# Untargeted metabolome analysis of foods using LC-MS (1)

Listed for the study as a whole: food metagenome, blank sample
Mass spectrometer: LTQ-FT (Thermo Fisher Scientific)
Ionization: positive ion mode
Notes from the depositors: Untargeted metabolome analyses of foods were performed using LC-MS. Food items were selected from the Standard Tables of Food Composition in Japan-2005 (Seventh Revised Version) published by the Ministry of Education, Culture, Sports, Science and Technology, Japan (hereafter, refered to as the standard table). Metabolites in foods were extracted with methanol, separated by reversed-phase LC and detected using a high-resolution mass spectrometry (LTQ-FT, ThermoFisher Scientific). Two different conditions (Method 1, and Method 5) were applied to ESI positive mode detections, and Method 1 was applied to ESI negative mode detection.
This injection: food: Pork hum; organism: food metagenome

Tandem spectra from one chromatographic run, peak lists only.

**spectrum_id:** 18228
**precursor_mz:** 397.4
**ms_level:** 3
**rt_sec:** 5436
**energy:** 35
      m/z       int
    295.1     10000
    277.2      1641
    193.0      1261
    179.4       865
    155.1       858
    181.1       832
    313.5       613
    153.0       544
    135.3       443
    316.0       390

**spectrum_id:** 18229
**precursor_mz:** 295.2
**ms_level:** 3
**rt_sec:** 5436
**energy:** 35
      m/z       int
    179.0     10000
    137.2      9980
    122.8      4302
    165.3      3923

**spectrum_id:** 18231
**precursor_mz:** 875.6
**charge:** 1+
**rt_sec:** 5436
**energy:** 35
      m/z       int
    438.3     10000
    420.3      2004
    439.3      1605
    661.9       517
    284.4       474

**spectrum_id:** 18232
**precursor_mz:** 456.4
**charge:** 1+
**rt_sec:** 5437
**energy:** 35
      m/z       int
    397.4     10000
    295.0      2152
    277.2       461
    143.9       307

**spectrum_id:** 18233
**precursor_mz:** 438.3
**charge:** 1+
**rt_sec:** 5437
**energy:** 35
      m/z       int
    421.3     10000
    422.3      6099
    285.4      2551
    286.5       973
    284.3       894
    267.4       307

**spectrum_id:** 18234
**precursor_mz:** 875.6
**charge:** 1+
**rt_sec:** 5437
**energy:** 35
      m/z       int
    439.3     10000
    438.3      8726
    440.3      3340
    284.5      2125
    859.5      1669
    749.6      1478
    798.7      1409
    285.2      1061
    496.7       903
    396.2       583

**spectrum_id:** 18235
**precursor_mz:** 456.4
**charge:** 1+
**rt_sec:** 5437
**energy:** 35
      m/z       int
    397.3     10000
    398.3      2915
    295.2      2866
    313.2       495
    296.2       475

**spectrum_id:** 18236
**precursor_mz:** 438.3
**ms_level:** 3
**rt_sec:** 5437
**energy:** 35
      m/z       int
    420.4     10000
    284.2      2177
    266.3       478

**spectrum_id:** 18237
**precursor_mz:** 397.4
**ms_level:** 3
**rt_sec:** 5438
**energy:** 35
      m/z       int
    295.1     10000
    165.1      1459
    317.7      1312
    178.7       746
    277.3       599

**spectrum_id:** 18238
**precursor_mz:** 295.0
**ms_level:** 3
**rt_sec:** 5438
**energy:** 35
      m/z       int
    188.6     10000
     89.0      5098

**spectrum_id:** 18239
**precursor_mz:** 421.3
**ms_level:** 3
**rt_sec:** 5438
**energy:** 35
      m/z       int
    267.3     10000
    266.4      2058

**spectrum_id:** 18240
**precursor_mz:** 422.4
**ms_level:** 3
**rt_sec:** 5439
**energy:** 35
      m/z       int
    268.3     10000
    266.3      5522
    267.4      3171

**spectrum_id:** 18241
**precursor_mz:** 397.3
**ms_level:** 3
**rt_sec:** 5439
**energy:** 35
      m/z       int
    295.5     10000
    294.8      8691
    132.8      3840
    212.9      2629
    228.8      2546
    277.1      1713
    154.9      1215
    150.7      1178
    179.1      1102
    181.2       652

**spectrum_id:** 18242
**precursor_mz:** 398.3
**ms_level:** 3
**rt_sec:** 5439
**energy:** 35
      m/z       int
    295.9     10000
    277.5      1688
    152.8       635

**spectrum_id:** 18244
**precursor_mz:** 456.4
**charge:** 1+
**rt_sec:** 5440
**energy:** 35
      m/z       int
    397.3     10000
    295.1      2014
    277.3       649
    313.3       418
    398.0       371

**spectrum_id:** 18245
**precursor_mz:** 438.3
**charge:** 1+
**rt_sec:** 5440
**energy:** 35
      m/z       int
    421.3     10000
    422.3      5259
    285.4      2646
    284.3       868
    286.5       693
    420.4       382

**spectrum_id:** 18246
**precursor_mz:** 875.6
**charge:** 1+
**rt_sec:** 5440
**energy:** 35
      m/z       int
    438.9     10000
    440.5      7202
    420.3      3950
    644.9      3755
    859.6      3662
    385.1      2468
    421.3      2427
    284.4      1130
    514.3      1089
    357.2       978

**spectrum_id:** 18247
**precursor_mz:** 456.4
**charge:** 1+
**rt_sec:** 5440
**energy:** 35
      m/z       int
    397.3     10000
    398.4      2615
    295.1      2417
    296.1       775
    277.4       374

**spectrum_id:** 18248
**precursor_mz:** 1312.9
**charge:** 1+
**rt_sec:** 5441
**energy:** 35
      m/z       int
   1004.7     10000

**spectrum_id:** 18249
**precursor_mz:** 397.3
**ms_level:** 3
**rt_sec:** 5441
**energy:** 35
      m/z       int
    295.2     10000
    276.9      6675
    100.0       926
    123.2       883
    180.9       663
    313.4       576
    382.5       312

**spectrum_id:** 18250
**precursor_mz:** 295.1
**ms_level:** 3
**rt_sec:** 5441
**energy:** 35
      m/z       int
    153.4     10000
    111.0      3472
    139.0      3013
    198.9      1136

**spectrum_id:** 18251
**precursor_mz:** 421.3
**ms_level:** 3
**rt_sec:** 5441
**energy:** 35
      m/z       int
    267.4     10000
    266.3      1436

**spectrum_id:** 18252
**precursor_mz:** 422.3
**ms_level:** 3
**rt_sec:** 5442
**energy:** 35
      m/z       int
    268.4     10000
    266.3      5659
    267.4      4849

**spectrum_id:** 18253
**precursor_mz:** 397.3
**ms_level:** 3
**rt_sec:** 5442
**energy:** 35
      m/z       int
    295.1     10000
    295.7      1268
    207.3      1078
    181.0       511

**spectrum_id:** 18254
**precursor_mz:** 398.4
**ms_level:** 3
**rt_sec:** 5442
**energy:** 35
      m/z       int
    296.1     10000
    295.1      2411
    277.2      2369
    181.2       439

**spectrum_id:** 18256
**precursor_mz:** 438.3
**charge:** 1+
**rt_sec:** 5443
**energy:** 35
      m/z       int
    420.3     10000
    284.3      2583
    266.3       510

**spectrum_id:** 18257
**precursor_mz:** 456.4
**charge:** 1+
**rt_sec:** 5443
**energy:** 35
      m/z       int
    397.3     10000
    398.4      2371
    295.2      1666
    296.2       496
    277.3       336
    313.4       335

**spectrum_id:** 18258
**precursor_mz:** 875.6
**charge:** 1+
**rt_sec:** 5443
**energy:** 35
      m/z       int
    439.3     10000
    438.2      3853
    440.4      2258
    284.5      1870
    422.3      1394
    504.5      1166
    712.0       875
    764.5       780
    746.1       676
    859.5       493

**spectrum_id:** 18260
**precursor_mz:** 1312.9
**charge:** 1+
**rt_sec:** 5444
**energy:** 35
      m/z       int
    809.8     10000
   1229.3      5420
   1270.3      2585

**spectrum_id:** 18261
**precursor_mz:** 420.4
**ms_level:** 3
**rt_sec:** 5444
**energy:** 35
      m/z       int
    266.3     10000

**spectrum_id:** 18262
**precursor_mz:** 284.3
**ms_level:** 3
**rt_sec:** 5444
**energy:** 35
      m/z       int
    266.4     10000
    240.1      1245
    112.1      1130
     98.0       306

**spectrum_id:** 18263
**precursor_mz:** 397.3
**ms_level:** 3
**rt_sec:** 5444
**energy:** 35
      m/z       int
    295.3     10000
    294.5      1752
    277.4       761
    136.9       757
    125.1       400

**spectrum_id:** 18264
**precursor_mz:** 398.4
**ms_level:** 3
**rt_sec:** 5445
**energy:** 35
      m/z       int
    296.2     10000
    137.0      3835
    126.0      3005
    152.1      2136
    138.9      1870
    137.9      1547
    278.2      1324
    314.3      1216

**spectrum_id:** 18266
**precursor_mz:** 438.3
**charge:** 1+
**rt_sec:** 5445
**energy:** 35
      m/z       int
    420.4     10000
    284.4      3108
    395.3       378
    266.4       373

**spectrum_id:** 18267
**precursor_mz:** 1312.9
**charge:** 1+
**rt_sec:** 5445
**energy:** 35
      m/z       int
    364.5     10000
   1175.8      4163
    589.5      1918

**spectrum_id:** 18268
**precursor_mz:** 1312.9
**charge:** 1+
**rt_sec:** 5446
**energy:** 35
      m/z       int
    945.3     10000
    397.1      7705
   1007.7      2551

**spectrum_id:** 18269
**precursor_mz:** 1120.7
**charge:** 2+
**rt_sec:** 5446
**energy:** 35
      m/z       int
   1998.9     10000
   1997.1      5483
   1976.1      5010
   1994.1      4663
   1958.5      3152
   1991.5      3108
   1997.8      3091
   1969.6      2642
   1968.4      2206
   1951.4      2151

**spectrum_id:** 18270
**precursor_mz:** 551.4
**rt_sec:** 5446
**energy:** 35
      m/z       int
    438.4     10000
    537.5       893
    488.3       826
    449.5       692

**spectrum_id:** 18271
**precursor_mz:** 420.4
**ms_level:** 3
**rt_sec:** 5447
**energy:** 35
      m/z       int
    266.4     10000

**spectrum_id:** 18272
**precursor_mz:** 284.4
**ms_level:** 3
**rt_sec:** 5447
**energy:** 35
      m/z       int
    266.3     10000
    240.3      2251
     96.9       421
    263.6       368
     98.0       336
    111.2       334

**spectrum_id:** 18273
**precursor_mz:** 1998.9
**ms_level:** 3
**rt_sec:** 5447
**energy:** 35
      m/z       int
   1979.4     10000
   1982.6      9658
   1933.9      5737
   1999.3      4453
   1956.8      3833
   1953.1      2605
   1939.6      2042
   1978.0      1804
   1993.6      1772
   1975.3      1708

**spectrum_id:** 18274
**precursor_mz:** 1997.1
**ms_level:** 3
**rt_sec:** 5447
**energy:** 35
      m/z       int
   1974.5     10000
   1891.4      5195
   1924.9      3284
   1954.8      3254
   1986.8      2739
   1983.3      2485
   1965.7      2181
   1947.8      2179
   1923.6      1938
   1911.7      1931

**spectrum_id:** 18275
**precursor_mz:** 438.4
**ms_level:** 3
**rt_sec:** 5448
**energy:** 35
      m/z       int
    420.3     10000
    284.3      1063
    290.5       647
    266.6       424
    395.5       374

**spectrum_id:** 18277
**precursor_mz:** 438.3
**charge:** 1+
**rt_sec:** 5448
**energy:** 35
      m/z       int
    420.3     10000
    284.3      2651
    266.3       357
    395.2       320

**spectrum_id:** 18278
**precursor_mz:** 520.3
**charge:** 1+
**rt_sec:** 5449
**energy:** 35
      m/z       int
    502.4     10000
    184.1      1509

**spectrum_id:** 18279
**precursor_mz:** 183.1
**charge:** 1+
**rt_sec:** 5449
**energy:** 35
      m/z       int
    165.0     10000
    146.8      4773
    128.9       933

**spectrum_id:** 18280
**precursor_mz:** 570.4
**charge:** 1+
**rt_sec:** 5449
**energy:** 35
      m/z       int
    552.4     10000
    183.9       605
    553.1       325

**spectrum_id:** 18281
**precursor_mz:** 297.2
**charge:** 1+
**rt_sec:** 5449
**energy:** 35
      m/z       int
    279.3     10000
    239.0       734
    261.3       442
    197.2       380
    183.2       353

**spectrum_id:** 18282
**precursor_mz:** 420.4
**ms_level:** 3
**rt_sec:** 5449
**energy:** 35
      m/z       int
    266.3     10000

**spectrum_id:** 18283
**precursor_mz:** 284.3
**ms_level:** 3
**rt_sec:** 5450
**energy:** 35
      m/z       int
    266.4     10000
    240.5       933
    111.9       416

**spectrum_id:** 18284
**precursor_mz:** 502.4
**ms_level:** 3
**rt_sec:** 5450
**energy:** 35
      m/z       int
    443.4     10000

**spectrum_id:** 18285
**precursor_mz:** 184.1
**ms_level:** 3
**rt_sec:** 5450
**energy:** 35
      m/z       int
     86.0     10000
    166.2      7617
    102.4      6748
    124.9      2103

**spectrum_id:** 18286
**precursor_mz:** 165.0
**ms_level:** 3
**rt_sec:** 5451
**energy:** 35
      m/z       int
    146.9     10000
    128.9      3328
     68.8       468

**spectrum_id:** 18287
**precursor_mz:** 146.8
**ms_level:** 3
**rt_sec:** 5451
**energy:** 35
      m/z       int
     68.9     10000
    129.1      3323
    127.9      1038
    111.0      1006
    103.0       592

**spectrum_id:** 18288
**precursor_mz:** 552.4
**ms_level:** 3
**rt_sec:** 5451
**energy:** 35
      m/z       int
    493.4     10000
    316.6       715
    209.1       603

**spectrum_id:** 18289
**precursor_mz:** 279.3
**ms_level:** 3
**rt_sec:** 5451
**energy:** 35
      m/z       int
    261.3     10000
    221.1      4160
    203.2      2576
    234.8      2120
    187.0      2104
     70.3      2026
    147.3      1831
    209.2      1366
    223.0      1356
    169.1      1318

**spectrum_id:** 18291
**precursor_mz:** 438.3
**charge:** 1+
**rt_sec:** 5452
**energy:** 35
      m/z       int
    420.3     10000
    421.3      7261
    284.3      2632
    285.4      1427
    266.3       342

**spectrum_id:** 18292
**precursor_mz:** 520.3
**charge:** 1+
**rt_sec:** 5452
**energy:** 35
      m/z       int
    502.5     10000
    184.1      1165

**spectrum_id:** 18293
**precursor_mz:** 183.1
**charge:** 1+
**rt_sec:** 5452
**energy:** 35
      m/z       int
    165.0     10000
    146.9      4763
    128.9      1110

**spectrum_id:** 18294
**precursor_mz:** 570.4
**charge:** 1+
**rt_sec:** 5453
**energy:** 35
      m/z       int
    552.5     10000
    184.0      1033

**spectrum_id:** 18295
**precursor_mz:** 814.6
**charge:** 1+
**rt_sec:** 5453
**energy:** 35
      m/z       int
    796.6     10000
    795.4      1262
    778.4       651
    282.7       537
    684.4       490
    572.7       410
    558.6       406
    385.8       349

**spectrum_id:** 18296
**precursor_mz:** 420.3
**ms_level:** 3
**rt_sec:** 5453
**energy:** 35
      m/z       int
    266.3     10000

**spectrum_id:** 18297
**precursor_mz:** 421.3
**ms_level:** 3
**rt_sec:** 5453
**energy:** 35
      m/z       int
    267.3     10000
    266.3      2134

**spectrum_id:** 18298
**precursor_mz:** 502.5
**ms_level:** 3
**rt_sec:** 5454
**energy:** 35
      m/z       int
    443.3     10000
    307.3       368

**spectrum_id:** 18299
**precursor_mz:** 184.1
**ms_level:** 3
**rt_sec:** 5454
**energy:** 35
      m/z       int
     86.0     10000
    125.0      5142
     59.9      1844

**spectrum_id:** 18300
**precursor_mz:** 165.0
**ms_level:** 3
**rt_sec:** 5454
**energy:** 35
      m/z       int
    146.9     10000
    129.0      2710

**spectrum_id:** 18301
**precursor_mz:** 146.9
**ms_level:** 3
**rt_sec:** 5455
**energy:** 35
      m/z       int
     69.0     10000
    129.0      3708
    111.0      2365
     87.0       477

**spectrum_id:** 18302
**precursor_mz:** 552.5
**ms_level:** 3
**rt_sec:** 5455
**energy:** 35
      m/z       int
    493.4     10000
    159.2       379

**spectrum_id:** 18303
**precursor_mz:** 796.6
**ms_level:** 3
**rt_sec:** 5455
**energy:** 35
      m/z       int
    778.5     10000
    304.5      5259

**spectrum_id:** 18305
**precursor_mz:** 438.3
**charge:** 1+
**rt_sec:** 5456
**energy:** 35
      m/z       int
    420.4     10000
    421.4      3203
    284.3      2695
    285.3       912

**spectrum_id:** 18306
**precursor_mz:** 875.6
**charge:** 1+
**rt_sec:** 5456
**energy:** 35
      m/z       int
    438.2     10000
    857.9      1847
    284.4       996
    420.4       916
    660.7       893
    373.5       421
    813.5       376
    290.3       331
    675.2       330

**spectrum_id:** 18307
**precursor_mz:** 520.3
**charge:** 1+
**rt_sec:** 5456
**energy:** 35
      m/z       int
    502.4     10000
    184.1      1486

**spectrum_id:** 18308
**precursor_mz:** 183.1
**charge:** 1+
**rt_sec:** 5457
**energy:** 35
      m/z       int
    164.9     10000
    146.8      5659
    128.9      1066

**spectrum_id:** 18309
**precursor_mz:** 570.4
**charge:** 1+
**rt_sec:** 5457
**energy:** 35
      m/z       int
    552.5     10000
    183.9      1110
    372.4       324

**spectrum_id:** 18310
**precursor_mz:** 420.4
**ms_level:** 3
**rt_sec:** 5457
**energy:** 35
      m/z       int
    266.3     10000
    267.3       828

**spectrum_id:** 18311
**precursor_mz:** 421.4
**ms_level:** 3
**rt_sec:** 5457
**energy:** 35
      m/z       int
    267.4     10000
    266.4      2620

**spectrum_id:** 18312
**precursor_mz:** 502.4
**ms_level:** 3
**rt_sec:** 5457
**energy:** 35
      m/z       int
    443.2     10000
    443.9       498

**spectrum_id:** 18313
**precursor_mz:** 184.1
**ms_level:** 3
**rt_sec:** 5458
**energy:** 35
      m/z       int
    124.8     10000
    122.7      6655
     86.3      2335

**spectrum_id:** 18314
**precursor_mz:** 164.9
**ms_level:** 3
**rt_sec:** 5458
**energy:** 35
      m/z       int
    146.9     10000
    128.9      2534
     83.0       388

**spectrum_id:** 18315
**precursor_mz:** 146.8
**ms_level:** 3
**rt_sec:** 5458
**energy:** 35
      m/z       int
     68.9     10000
    128.9      1348

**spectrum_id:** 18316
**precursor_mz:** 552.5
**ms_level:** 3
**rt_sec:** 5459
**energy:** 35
      m/z       int
    493.3     10000
    187.1      1349
    218.3      1202
    166.2       723
    247.4       620
    163.0       522

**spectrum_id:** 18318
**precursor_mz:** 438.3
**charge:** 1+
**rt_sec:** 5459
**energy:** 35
      m/z       int
    420.4     10000
    421.3      6689
    284.4      2385
    285.4      1864
    267.5       313
    266.3       305

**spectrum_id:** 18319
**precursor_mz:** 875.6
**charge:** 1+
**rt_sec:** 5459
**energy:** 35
      m/z       int
    438.4     10000
    420.5      1674
    857.5      1555
    284.4      1512
    310.8      1343
    798.7      1097
    364.3       652
    839.5       494
    834.6       493
    734.6       387

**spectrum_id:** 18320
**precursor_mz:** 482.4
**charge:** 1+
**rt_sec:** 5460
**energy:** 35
      m/z       int
    297.2     10000
    321.4      6514
    325.2      5220
    283.1      4375
    269.4      4316
    303.4      4309
    311.3      4263
    353.3      3879
    423.4      3647
    339.2      3513

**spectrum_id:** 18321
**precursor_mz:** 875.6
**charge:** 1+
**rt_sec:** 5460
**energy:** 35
      m/z       int
    439.3     10000
    438.3      7280
    420.4      2520
    284.4      2386
    312.8      1812
    858.5      1305
    267.3       947
    617.4       795
    260.0       751
    492.2       678

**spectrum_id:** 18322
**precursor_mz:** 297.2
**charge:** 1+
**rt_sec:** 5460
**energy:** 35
      m/z       int
    279.3     10000
    237.2       594
    239.0       578
    183.2       319

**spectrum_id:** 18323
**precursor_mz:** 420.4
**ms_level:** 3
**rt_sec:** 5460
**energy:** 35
      m/z       int
    266.3     10000
    267.4      1351

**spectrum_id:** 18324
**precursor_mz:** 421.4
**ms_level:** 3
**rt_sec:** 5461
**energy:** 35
      m/z       int
    267.4     10000
    266.4      2391

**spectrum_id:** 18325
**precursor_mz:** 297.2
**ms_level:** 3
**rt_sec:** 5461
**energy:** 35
      m/z       int
     84.8     10000
    195.2      8071
    213.1      7114
    117.2      6094

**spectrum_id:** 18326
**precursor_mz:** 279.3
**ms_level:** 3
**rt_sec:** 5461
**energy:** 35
      m/z       int
    261.3     10000
    243.1      2725
    221.2      2115
    183.0      2021
    165.2      1990
    168.9      1912
    203.1      1893
    160.9      1790
    237.2      1710
    135.2      1449

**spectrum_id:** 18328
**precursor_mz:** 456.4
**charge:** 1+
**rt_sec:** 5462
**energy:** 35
      m/z       int
    397.3     10000
    295.2      1881
    277.1       502

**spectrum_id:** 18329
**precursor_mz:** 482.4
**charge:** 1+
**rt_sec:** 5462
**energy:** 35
      m/z       int
    283.3     10000
    339.3      9321
    321.3      9316
    269.3      9272
    423.5      9185
    303.4      9160
    325.1      8965
    297.3      8784
    255.2      7769
    353.2      5864

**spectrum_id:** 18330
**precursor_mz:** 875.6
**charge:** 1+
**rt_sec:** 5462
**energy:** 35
      m/z       int
    438.4     10000
    715.4      1212
    857.6       675
    507.4       576
    344.2       528
    829.5       497
    439.3       437
    420.4       407
    355.4       338
    666.3       317

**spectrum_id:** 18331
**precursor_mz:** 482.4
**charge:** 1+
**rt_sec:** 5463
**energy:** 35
      m/z       int
    321.4     10000
    423.4      7778
    367.3      5156
    353.5      4993
    325.4      4399
    283.1      4377
    303.5      4229
    339.3      3723
    195.1      3430
    424.4      3328

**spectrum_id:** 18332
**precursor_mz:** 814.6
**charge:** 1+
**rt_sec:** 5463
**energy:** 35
      m/z       int
    796.7     10000
    794.8      1791
    700.4       589
    359.8       565
    674.3       480
    558.5       466
    414.3       343

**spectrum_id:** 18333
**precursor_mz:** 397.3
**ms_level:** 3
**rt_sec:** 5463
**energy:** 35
      m/z       int
    295.1     10000
    137.2      1541
    181.1      1209
    152.9       812
    179.1       388
    313.1       345
    123.0       324

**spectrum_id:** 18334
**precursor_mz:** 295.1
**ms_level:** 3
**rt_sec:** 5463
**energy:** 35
      m/z       int
    137.0     10000
    207.1      8501
    123.0      6592
    165.1      4441
     95.1      4321
    125.1      3811

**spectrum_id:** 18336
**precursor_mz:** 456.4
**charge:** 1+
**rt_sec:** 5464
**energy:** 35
      m/z       int
    397.4     10000
    295.1      2600
    277.3       797
    313.4       713

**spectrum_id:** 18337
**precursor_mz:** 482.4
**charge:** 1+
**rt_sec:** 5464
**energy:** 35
      m/z       int
    423.3     10000
    297.3      7192
    269.2      6025
    311.3      5786
    255.1      5552
    321.4      5400
    283.2      4648
    303.3      4292
    325.2      3704
    241.2      3499

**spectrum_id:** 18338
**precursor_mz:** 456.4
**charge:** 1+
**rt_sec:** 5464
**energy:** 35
      m/z       int
    397.3     10000
    398.4      2629
    295.1      2524
    313.4       700
    296.2       442
